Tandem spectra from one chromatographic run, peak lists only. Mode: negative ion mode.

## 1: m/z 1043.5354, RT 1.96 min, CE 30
strong (>30%): 1043.5405
weak (<5%): 275.2055 681.3433 707.3883 958.5768 983.5550 1040.1479 1040.2059

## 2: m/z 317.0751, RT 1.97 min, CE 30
strong (>30%): 175.0552 185.0336 214.0392
medium (5-30%): 71.0124 97.0282 159.0350 171.0599 172.0415 173.0328 187.0489 198.0421 213.0676 237.0586 255.2346 273.0901

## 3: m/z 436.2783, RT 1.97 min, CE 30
strong (>30%): 436.2785
medium (5-30%): 140.0152 196.0359 239.2339 364.2844
weak (<5%): 78.9549 78.9616 140.0075

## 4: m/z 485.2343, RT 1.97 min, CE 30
strong (>30%): 61.9877 97.0341 125.0597 135.0282 135.0368 155.0705 219.0997 255.2235
medium (5-30%): 59.0152 95.0479 257.2412

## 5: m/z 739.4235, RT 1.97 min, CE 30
strong (>30%): 275.1916 327.2393 657.5062
medium (5-30%): 283.2414

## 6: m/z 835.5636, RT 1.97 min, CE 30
strong (>30%): 328.2386 739.4366 761.5728 785.5845 835.5628
medium (5-30%): 714.5213

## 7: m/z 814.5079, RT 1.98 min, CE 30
strong (>30%): 740.5222
weak (<5%): 693.4365 694.4594 730.5637 754.5701

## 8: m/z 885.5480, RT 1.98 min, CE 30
strong (>30%): 740.4834 740.5286 811.5850 811.6529 814.5640 823.6406
medium (5-30%): 61.9883 116.9255 764.5692 823.6104

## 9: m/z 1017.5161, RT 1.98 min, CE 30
strong (>30%): 957.5607 1017.5278
medium (5-30%): 301.2137 379.1199 397.1311 655.3323 681.3495 699.3525
weak (<5%): 275.1999 673.3424

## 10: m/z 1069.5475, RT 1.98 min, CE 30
strong (>30%): 1069.5563
weak (<5%): 1069.6403

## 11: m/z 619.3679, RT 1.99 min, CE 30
strong (>30%): 592.3546 619.3690
medium (5-30%): 421.2741 542.3250
weak (<5%): 560.3181

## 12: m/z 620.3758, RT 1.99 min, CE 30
strong (>30%): 327.2321 546.3427
medium (5-30%): 59.0164 201.1445 218.1039 283.2333 283.2484 544.6149 546.3228 593.3589 620.3732
weak (<5%): 436.2776

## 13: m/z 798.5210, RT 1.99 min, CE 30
strong (>30%): 724.5259

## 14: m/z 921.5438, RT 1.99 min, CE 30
strong (>30%): 748.5225 903.5481
medium (5-30%): 657.5193 756.5775 761.5187 829.5958 861.5314
weak (<5%): 303.2316 756.5449 756.5997

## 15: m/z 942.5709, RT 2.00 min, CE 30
strong (>30%): 750.5403
medium (5-30%): 157.9920 173.9878 175.0238 303.2316 683.4863 880.5531 942.5735
weak (<5%): 147.0274

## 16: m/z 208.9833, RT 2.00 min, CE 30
strong (>30%): 45.9973 59.9736 61.9863 105.9551 124.0290 158.9963
medium (5-30%): 41.0033 59.0152 142.9963

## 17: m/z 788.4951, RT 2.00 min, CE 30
strong (>30%): 738.4958 738.5236
medium (5-30%): 275.1960 714.4914 714.5155 728.5540 738.6041
weak (<5%): 728.5869

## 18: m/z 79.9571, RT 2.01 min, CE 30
strong (>30%): 79.9587 79.9646

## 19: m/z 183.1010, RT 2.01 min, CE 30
strong (>30%): 68.9956 87.0074 95.0151 109.0185 123.0104
medium (5-30%): 79.9520 95.0069 137.0092

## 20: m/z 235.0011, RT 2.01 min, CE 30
strong (>30%): 61.9890

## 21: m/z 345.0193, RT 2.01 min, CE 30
strong (>30%): 79.9567 157.9905 172.0065
weak (<5%): 250.0354 265.0689

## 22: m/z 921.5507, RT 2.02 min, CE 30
strong (>30%): 748.5250 921.5571
medium (5-30%): 738.4920 903.5390
weak (<5%): 651.3593 744.5168 748.5601 812.5419 812.6030 829.6122

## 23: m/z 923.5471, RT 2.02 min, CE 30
strong (>30%): 750.5385 923.5460
weak (<5%): 157.9899 748.5188

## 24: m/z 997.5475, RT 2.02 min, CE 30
strong (>30%): 997.5526
weak (<5%): 937.5935

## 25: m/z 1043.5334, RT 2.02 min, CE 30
strong (>30%): 1043.5383
medium (5-30%): 997.5507
weak (<5%): 275.1976 983.5904

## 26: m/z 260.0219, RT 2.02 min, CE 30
strong (>30%): 87.0079
medium (5-30%): 79.9567 157.9914

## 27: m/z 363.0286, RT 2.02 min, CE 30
strong (>30%): 172.0065 190.0160
medium (5-30%): 59.0147 79.9584 110.0599 162.0209 183.1048 265.0705

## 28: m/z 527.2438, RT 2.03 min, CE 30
strong (>30%): 483.2166
medium (5-30%): 455.2140 464.3124
weak (<5%): 468.1994 482.2096

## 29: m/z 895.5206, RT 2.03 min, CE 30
strong (>30%): 722.5118
medium (5-30%): 722.4892 728.5612
weak (<5%): 303.2364

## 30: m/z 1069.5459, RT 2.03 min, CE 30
strong (>30%): 1069.5574
weak (<5%): 1066.1254

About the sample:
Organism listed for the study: Galaxea fascicularis, Clavularia inflata
Acquired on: ABI Sciex 6600 TripleTOF
Method: HILIC, negative mode
Treatment: control (27 °C)
Material: whole coral holobiont
Time: 72 h
Run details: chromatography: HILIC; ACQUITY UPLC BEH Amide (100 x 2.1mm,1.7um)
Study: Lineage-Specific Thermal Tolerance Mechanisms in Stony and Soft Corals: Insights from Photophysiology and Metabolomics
